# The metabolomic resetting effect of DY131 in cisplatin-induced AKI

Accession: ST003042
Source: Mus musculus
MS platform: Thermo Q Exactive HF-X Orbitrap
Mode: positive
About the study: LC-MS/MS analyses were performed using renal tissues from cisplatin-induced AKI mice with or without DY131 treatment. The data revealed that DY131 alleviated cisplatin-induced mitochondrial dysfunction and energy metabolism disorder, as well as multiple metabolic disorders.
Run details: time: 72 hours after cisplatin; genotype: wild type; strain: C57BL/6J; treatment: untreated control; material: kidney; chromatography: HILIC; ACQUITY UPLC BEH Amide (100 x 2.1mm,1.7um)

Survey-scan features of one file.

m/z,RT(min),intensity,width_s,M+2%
155.1,3.91,6.9e5,15,-
129.1,3.91,6.8e5,5,-
141.1,3.94,4.8e5,21,-
137.0,3.95,3.2e8,5,-
269.1,3.95,5.2e7,5,1
537.2,3.95,1.6e7,4,4
178.1,3.95,2.6e6,4,-
291.1,3.95,1.7e6,13,-
110.0,3.95,1.3e6,5,-
136.6,3.95,9.2e5,6,-
380.1,3.95,6.5e5,7,-
119.0,3.95,4.7e5,5,-
404.1,3.97,2.2e6,6,-
307.0,3.97,1.6e6,13,-
327.1,3.97,7.0e5,4,-
130.1,3.98,5.8e5,4,-
199.1,4.00,3.9e5,4,-
240.1,4.01,2.3e6,5,-
559.1,4.01,7.5e5,10,-
158.1,4.08,9.2e5,7,-
146.0,4.14,5.2e6,10,4
100.1,4.14,5.1e5,43,-
260.2,4.18,6.3e5,4,-
190.0,4.18,5.1e5,4,-
152.1,4.20,5.7e6,4,-
174.0,4.20,8.3e5,5,-
158.1,4.22,1.0e6,14,12
144.1,4.25,6.0e5,29,-
134.0,4.26,6.5e5,11,-
316.2,4.26,4.1e5,3,-
298.1,4.28,4.2e5,49,-
316.2,4.32,1.8e6,4,2
150.1,4.32,5.0e5,4,-
112.1,4.36,8.0e6,25,-
244.1,4.36,1.2e6,5,-
546.3,4.36,7.0e5,5,-
355.1,4.36,3.9e5,5,-
361.3,4.40,9.9e5,6,22
122.1,4.42,6.7e5,21,-
127.1,4.45,5.3e6,9,-
130.1,4.45,8.1e5,5,-
74.1,4.47,1.1e6,4,-
526.3,4.47,7.9e5,5,-
246.2,4.48,3.0e6,5,-
99.1,4.48,1.3e6,22,-
139.1,4.48,4.6e5,7,-
266.1,4.50,6.4e5,4,-
94.1,4.51,4.6e5,4,-
104.1,4.54,1.2e6,6,-
583.3,4.56,5.5e5,4,-
310.2,4.61,4.6e5,4,-
89.0,4.64,1.8e6,11,-
90.1,4.64,6.7e5,6,-
232.2,4.70,4.5e6,5,1
166.1,4.73,1.9e7,5,-
120.1,4.73,1.2e7,5,-
103.1,4.73,9.1e5,5,-
74.1,4.75,5.1e5,4,-
152.1,4.76,1.9e7,5,-
284.1,4.76,1.1e7,5,1
158.1,4.76,1.1e7,5,-
188.1,4.76,1.9e6,5,6
205.1,4.76,1.8e6,5,-
567.2,4.76,5.2e5,4,-
306.1,4.78,1.1e6,5,-
322.1,4.78,9.8e5,6,-
193.0,4.78,4.5e5,21,-
104.1,4.80,9.4e7,4,-
86.1,4.80,4.5e6,5,-
173.1,4.80,4.5e5,4,-
132.1,4.81,2.7e7,5,-
135.1,4.81,1.3e6,6,-
104.1,4.84,4.5e8,6,-
207.2,4.84,7.7e6,4,-
247.2,4.87,6.3e5,4,-
221.2,4.89,2.0e7,5,-
118.1,4.90,1.2e8,6,-
235.2,4.90,2.6e6,4,-
144.1,4.90,1.5e6,5,-
140.1,4.90,1.2e6,6,-
257.1,4.90,7.1e5,4,-
127.1,4.90,6.9e5,5,-
220.1,4.90,5.8e5,10,-
156.0,4.92,6.5e5,5,-
86.1,4.99,4.2e6,6,-
116.1,4.99,1.8e6,4,-
98.1,4.99,5.0e5,4,-
181.0,5.02,4.7e6,22,-
165.1,5.02,1.3e6,24,-
99.1,5.02,4.1e5,23,-
218.1,5.06,5.0e6,4,-
136.1,5.07,3.0e6,14,-
282.1,5.07,1.5e6,4,-
130.1,5.07,1.4e6,16,-
222.1,5.09,1.5e6,22,-
138.1,5.12,2.7e7,4,-
206.1,5.12,4.0e5,22,-
150.1,5.15,1.1e7,6,4
105.1,5.15,3.7e6,9,-
133.0,5.15,2.1e6,5,-
